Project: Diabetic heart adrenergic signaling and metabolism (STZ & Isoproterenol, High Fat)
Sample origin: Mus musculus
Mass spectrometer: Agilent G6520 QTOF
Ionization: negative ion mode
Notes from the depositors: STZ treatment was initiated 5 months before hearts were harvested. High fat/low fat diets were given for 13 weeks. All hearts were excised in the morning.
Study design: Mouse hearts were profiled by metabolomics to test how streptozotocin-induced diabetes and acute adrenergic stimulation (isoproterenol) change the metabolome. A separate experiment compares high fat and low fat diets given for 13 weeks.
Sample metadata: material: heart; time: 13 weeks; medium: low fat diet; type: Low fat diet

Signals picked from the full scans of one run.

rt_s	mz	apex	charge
91	680.542	1.1e3	-
91	248.957	1.1e3	-
91	750.514	7.8e2	-
91	325.019	7.8e2	-
91	725.513	7.3e2	-
92	675.449	3.0e3	-
92	650.545	1.9e3	-
92	653.502	1.0e3	-
92	834.494	8.4e2	-
92	822.553	8.3e2	1
92	685.577	7.9e2	-
92	725.509	7.4e2	-
93	309.208	1.6e3	1
93	824.474	1.6e3	1
93	442.114	1.4e3	-
93	678.467	1.0e3	-
93	892.567	7.8e2	-
94	837.525	1.2e3	-
94	800.524	7.7e2	1
95	802.542	1.0e3	-
95	683.564	9.0e2	-
95	717.495	7.9e2	-
96	136.882	1.1e3	-
96	519.088	1.1e3	-
97	138.932	1.2e3	-
97	630.507	1.0e3	-
97	291.085	8.0e2	-
98	788.484	9.3e2	1
99	388.115	1.6e3	-
99	402.119	1.2e3	-
100	274.037	2.9e3	-
100	339.018	1.8e3	-
100	489.246	1.2e3	-
100	204.901	1.1e3	-
100	390.108	1.0e3	-
100	136.926	9.3e2	-
100	329.079	9.0e2	-
100	407.261	8.6e2	-
100	263.085	8.2e2	-
100	174.048	8.0e2	-
